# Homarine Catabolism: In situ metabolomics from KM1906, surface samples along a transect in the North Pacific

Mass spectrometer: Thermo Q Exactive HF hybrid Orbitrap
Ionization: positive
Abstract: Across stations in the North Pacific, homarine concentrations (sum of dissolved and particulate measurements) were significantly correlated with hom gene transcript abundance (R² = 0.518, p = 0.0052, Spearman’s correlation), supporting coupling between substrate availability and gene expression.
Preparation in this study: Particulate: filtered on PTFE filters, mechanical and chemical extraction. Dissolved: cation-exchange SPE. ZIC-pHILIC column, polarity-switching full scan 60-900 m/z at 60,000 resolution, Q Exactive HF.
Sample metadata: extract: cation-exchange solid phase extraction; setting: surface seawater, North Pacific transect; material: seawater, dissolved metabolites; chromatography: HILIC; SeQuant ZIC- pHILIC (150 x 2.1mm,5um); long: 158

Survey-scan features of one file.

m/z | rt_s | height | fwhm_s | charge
147.102 | 101 | 7.3e4 | 6 | -
237.091 | 101 | 7.2e4 | 7 | -
77.039 | 101 | 7.1e4 | 8 | -
172.170 | 101 | 6.9e4 | 12 | -
211.133 | 101 | 6.4e4 | 19 | -
111.044 | 101 | 5.5e4 | 17 | -
239.164 | 101 | 5.3e4 | 13 | -
301.158 | 101 | 4.6e4 | 8 | -
155.070 | 101 | 4.6e4 | 9 | -
157.170 | 101 | 4.1e4 | 6 | -
221.154 | 101 | 3.9e4 | 16 | -
240.181 | 101 | 3.7e4 | 9 | -
254.175 | 101 | 3.1e4 | 7 | -
192.123 | 101 | 2.9e4 | 5 | -
140.011 | 101 | 2.9e4 | 15 | -
151.097 | 101 | 2.6e4 | 50 | -
213.185 | 101 | 2.6e4 | 5 | -
149.133 | 101 | 2.1e4 | 5 | -
255.102 | 102 | 6.5e4 | 5 | -
232.191 | 102 | 4.2e4 | 10 | -
193.122 | 102 | 3.5e4 | 10 | -
248.164 | 102 | 3.1e4 | 10 | -
216.123 | 102 | 3.0e4 | 13 | -
223.133 | 102 | 3.0e4 | 5 | -
261.121 | 103 | 8.1e4 | 19 | -
145.122 | 103 | 5.8e4 | 8 | -
268.212 | 103 | 5.8e4 | 8 | -
187.097 | 103 | 5.0e4 | 4 | -
178.123 | 103 | 4.5e4 | 25 | -
187.126 | 103 | 4.1e4 | 12 | -
207.138 | 103 | 3.7e4 | 8 | -
288.181 | 103 | 3.7e4 | 24 | -
147.117 | 103 | 3.2e4 | 8 | -
254.062 | 104 | 7.2e4 | 6 | -
209.154 | 104 | 6.5e4 | 19 | -
233.078 | 104 | 5.6e4 | 5 | -
237.149 | 104 | 4.9e4 | 13 | -
204.160 | 104 | 4.0e4 | 8 | -
227.495 | 104 | 3.9e4 | 13 | -
188.165 | 104 | 3.4e4 | 17 | -
